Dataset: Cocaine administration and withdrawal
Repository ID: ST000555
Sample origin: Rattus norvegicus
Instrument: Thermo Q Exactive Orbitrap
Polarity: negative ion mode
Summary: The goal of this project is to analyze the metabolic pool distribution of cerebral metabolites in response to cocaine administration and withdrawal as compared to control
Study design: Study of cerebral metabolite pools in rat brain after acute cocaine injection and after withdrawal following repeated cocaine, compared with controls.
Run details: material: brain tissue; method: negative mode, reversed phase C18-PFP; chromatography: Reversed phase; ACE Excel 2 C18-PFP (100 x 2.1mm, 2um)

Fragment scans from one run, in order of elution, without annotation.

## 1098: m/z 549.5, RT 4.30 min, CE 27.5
peak_mz;rel_int
463.4;100
487.3;59
531.4;47
464.4;24
488.5;20
532.5;12

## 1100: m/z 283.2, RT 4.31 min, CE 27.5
peak_mz;rel_int
239.2;100
238.6;7
264.3;4
131.2;3

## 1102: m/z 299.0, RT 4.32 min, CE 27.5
peak_mz;rel_int
224.2;100
255.0;28
237.2;17
281.1;8
185.1;6
130.9;5
206.2;4
281.9;4
113.0;4
280.5;4

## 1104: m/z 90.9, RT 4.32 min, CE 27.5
peak_mz;rel_int
90.9;100
70.9;6
58.9;4
88.9;3

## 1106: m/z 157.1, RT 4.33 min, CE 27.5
peak_mz;rel_int
157.0;100
139.1;6
113.0;6
97.1;2
140.2;1
112.0;1
137.1;1
111.1;1
138.0;1
124.9;1
127.9;1
128.9;1
126.0;1
86.0;1
126.9;1
95.1;1

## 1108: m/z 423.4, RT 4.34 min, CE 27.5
peak_mz;rel_int
405.0;100
154.0;33
407.1;33
409.2;30
379.1;28
378.1;26
406.1;19
368.6;18
391.3;16
342.9;13
155.0;12
365.3;10
166.9;10
386.2;10
309.3;10
296.4;9
354.2;9
295.2;9
355.2;9
364.0;8
390.2;8
359.0;8

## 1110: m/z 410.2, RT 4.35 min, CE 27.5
peak_mz;rel_int
281.2;100
128.0;43
366.1;23
282.3;15
392.1;12
154.1;10
365.2;9
391.3;8
252.1;8
146.0;4
341.8;3

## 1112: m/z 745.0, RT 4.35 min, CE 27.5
peak_mz;rel_int
735.2;100
699.7;5
703.7;5
733.2;4
710.1;3
728.8;3

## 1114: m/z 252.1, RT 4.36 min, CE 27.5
peak_mz;rel_int
125.9;100
127.1;7
206.9;6
98.0;4

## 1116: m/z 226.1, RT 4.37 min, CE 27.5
peak_mz;rel_int
184.0;100
185.1;5
182.1;5
167.1;3
181.1;3

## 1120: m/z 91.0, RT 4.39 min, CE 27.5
peak_mz;rel_int
91.0;100
59.0;7
70.9;7
89.0;4

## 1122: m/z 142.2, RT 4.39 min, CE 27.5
peak_mz;rel_int
142.2;100
127.1;4
96.9;4
123.0;4
70.9;3
99.0;2
112.9;2
125.0;2
100.9;1
111.9;1
85.0;1
128.1;1
111.0;1
133.1;1
124.1;1
97.9;1
108.9;1
72.9;1
114.0;1

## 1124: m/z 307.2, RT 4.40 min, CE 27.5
peak_mz;rel_int
259.2;100
261.2;88
262.2;21
260.3;19
263.0;15
279.0;9
233.2;6
289.3;6
245.2;5

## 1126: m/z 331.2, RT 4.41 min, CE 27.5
peak_mz;rel_int
287.1;100
161.9;60
269.2;57
313.2;30
243.1;29
288.1;23
270.2;12
314.4;7
253.2;7
162.9;7
244.2;4
286.2;4
189.1;4

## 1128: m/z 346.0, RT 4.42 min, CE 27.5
peak_mz;rel_int
266.1;100
267.1;15

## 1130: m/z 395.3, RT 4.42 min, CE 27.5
peak_mz;rel_int
351.2;100
376.9;66
350.3;20
247.8;18
311.4;17
333.0;16
328.2;15
352.0;14
320.4;13
292.5;12
345.3;11
331.3;11
379.0;11
289.6;11
309.1;11
372.5;10
363.2;10
378.3;10
322.1;10
355.4;10
154.0;10
225.0;10

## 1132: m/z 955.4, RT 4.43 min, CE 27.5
peak_mz;rel_int
937.9;100
928.9;13
931.5;11
934.6;10
940.5;9
933.8;8
925.4;5
923.0;5
937.2;4
929.6;3

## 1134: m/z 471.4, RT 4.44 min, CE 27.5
peak_mz;rel_int
453.4;100
454.4;73
452.5;66
397.2;34
154.1;29
426.2;27
409.3;27
428.2;26
365.1;23
341.2;23
368.2;22
427.2;18
439.8;17
444.5;17
352.5;16
333.1;16
408.1;16
443.4;16
415.4;15
396.5;14
395.2;14
315.2;13

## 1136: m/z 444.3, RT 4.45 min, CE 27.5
peak_mz;rel_int
400.2;100
426.2;55
314.2;35
401.3;27
225.0;20
315.2;14
427.3;14
181.0;10
382.4;8
146.0;5
128.0;3
194.0;3

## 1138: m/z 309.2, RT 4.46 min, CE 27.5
peak_mz;rel_int
247.1;100
291.1;51
248.2;16
292.2;9
265.2;3

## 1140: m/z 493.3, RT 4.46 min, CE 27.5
peak_mz;rel_int
475.2;100
476.3;33
373.4;29
474.5;10
449.3;9
430.2;7
493.0;5
463.7;5
374.5;4
462.4;4
448.2;4
198.4;4
372.2;4
393.0;4
406.5;3

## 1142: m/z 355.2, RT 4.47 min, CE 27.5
peak_mz;rel_int
311.1;100
162.0;15
312.2;6
193.1;5
237.1;3

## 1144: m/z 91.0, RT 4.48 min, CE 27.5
peak_mz;rel_int
91.0;100
70.9;7
58.9;4
89.0;3

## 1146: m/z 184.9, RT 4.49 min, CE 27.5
peak_mz;rel_int
141.1;100
166.8;91
185.0;70
89.0;49
140.2;35
115.1;20
97.0;18
153.0;18
122.9;13
69.0;9
139.0;7
125.1;7
90.0;6
101.1;6
170.9;5
116.9;5
92.0;5
155.4;4
149.2;4
143.0;4
129.1;4
152.1;3

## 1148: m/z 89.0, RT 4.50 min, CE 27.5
peak_mz;rel_int
88.9;100

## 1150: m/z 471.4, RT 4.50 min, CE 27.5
peak_mz;rel_int
453.3;100
426.1;43
427.3;32
452.7;28
395.3;19
454.3;17
195.1;15
428.4;13
424.9;10
309.1;10
399.3;10
371.1;9
435.0;9
409.2;9
401.2;7
396.5;7
440.2;7
384.1;6
450.8;6
438.2;6
471.0;6
285.4;6

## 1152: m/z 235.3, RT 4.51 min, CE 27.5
peak_mz;rel_int
78.9;100
220.3;23
191.0;19
191.9;12
207.2;4
217.0;4
219.4;4
190.2;4

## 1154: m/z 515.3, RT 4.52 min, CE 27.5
peak_mz;rel_int
497.1;100
411.3;27
498.2;25
412.3;8
393.3;4

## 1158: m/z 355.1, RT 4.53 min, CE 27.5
peak_mz;rel_int
311.3;100
309.2;79
337.2;76
307.2;49
310.1;41
305.3;25
283.2;24
312.3;20
308.1;16
281.2;15
191.1;13
338.3;13
203.1;11
306.4;11
177.1;11
269.1;10
303.4;10
227.0;9
255.2;9
336.1;9
229.1;9
277.3;8

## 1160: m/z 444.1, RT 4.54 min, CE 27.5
peak_mz;rel_int
400.3;100
426.3;91
314.2;48
146.0;44
401.2;32
315.3;26
127.9;25
271.3;24
427.3;22
225.0;12
382.3;11
181.0;10
399.0;9
385.2;8
272.1;7
347.2;5
194.0;4
355.2;3
270.0;3

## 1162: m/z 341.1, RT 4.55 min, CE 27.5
peak_mz;rel_int
223.2;100
297.1;20
298.2;15
241.2;5
323.4;3

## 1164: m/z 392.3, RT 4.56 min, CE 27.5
peak_mz;rel_int
348.2;100
274.1;37
318.2;20
349.3;17
275.3;5

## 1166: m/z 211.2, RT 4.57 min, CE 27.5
peak_mz;rel_int
154.0;100
167.1;49
148.1;7

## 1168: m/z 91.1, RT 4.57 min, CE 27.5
peak_mz;rel_int
91.0;100
71.0;6
58.9;5
88.9;3

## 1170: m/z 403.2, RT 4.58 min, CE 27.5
peak_mz;rel_int
223.2;100
385.3;26
224.2;20
178.9;17
143.0;15
358.3;9
340.3;8
327.8;7
160.8;6
371.2;6
403.0;6
284.1;6
335.1;5
315.2;5
386.3;4
345.3;4
384.2;4
131.0;4
359.0;3
374.8;3
125.0;3

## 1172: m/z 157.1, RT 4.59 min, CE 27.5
peak_mz;rel_int
157.0;100
113.0;2
139.0;1

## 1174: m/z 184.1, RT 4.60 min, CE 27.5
peak_mz;rel_int
139.0;100
89.0;61
165.1;47
166.3;24
141.0;22
109.0;18
140.0;14
101.0;13
167.2;12
110.8;10
164.2;8
121.2;8
56.9;7
122.8;7
151.1;6
125.1;6
153.1;6
147.0;6
152.1;4
93.2;4
97.1;4
82.6;3

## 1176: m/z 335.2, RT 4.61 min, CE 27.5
peak_mz;rel_int
294.9;100
275.3;19
317.3;15
187.1;11
316.3;10
273.2;9
257.1;6
299.3;6
295.9;5
101.1;4
274.5;4
276.1;4
305.2;3
290.2;3

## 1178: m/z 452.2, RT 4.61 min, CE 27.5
peak_mz;rel_int
154.1;100
297.1;43
434.2;4
408.0;3
433.3;3

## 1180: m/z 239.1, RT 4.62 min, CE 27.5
peak_mz;rel_int
221.1;100
128.9;65
195.2;6
82.9;4
155.1;4

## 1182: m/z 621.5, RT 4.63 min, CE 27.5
peak_mz;rel_int
535.5;100
559.4;64
603.3;52
536.6;25
560.6;21
604.5;17

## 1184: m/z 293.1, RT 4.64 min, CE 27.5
peak_mz;rel_int
236.3;100
221.1;21

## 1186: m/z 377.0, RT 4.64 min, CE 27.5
peak_mz;rel_int
315.0;100
358.8;8
293.2;4

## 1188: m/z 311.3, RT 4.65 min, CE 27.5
peak_mz;rel_int
249.2;100
293.2;46
250.2;16
294.2;8

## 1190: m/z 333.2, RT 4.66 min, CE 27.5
peak_mz;rel_int
287.2;100
285.2;57
288.2;18
286.3;16
205.2;9
315.3;6
283.2;6
203.0;5
217.1;5
259.3;4
276.1;4

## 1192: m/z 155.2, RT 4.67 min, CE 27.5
peak_mz;rel_int
155.2;100
111.1;9
137.1;8
126.9;5
125.1;3
113.1;3
146.1;3
136.0;3
112.1;1
110.1;1
124.1;1
126.0;1
93.1;1
141.1;1
114.1;1
108.9;1
98.1;1
128.0;1
70.9;1

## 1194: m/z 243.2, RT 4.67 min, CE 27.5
peak_mz;rel_int
125.0;100
169.0;22

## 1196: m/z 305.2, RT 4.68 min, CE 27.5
peak_mz;rel_int
277.1;100
278.1;19
261.0;4
250.0;4
249.1;4
251.2;4
263.2;4
305.2;3

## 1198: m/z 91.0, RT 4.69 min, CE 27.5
peak_mz;rel_int
91.0;100
71.0;6
88.9;3
59.0;2

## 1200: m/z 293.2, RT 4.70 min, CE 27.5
peak_mz;rel_int
236.1;100
221.2;37
193.2;35
249.2;27
194.2;3

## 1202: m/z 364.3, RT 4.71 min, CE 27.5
peak_mz;rel_int
320.2;100
246.1;96
290.2;14
321.3;11
247.3;10
319.1;7

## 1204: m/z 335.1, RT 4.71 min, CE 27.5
peak_mz;rel_int
273.2;100
317.2;65
295.0;26
291.3;22
274.3;16
318.3;12
299.3;5
271.2;4
292.3;4

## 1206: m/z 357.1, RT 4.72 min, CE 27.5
peak_mz;rel_int
314.2;100
313.3;21
339.1;19
312.5;5
297.3;4
295.1;4

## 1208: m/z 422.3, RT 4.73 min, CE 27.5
peak_mz;rel_int
316.2;100
256.0;46
123.9;38
232.1;25
203.1;23
317.2;17
257.2;10
377.4;9
404.2;7
405.3;7
151.0;6
314.2;5
378.3;5
406.2;4

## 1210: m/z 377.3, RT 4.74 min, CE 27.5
peak_mz;rel_int
297.3;100
298.4;17
315.1;12
332.2;5
333.2;5
335.0;4

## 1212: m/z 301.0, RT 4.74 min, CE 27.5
peak_mz;rel_int
227.1;100

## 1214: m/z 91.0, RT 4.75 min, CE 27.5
peak_mz;rel_int
91.0;100
70.9;8
89.0;4
59.0;4

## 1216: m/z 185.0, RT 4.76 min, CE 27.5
peak_mz;rel_int
167.0;100
141.0;92
185.2;78
88.8;70
115.0;30
140.4;30
122.8;12
96.9;12
162.3;9
139.1;9
156.8;9
69.1;8
111.4;7
127.2;6
153.1;5
109.7;5
112.4;5
155.2;4
92.1;4
102.6;4
109.0;4
125.1;3

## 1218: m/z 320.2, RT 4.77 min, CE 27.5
peak_mz;rel_int
276.2;100
277.2;10

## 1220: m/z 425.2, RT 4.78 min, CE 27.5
peak_mz;rel_int
381.1;100
382.1;26

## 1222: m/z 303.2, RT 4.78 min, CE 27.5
peak_mz;rel_int
231.2;100
259.1;13

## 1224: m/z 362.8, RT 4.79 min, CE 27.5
peak_mz;rel_int
319.0;100

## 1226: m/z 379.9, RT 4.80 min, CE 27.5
peak_mz;rel_int
348.0;100
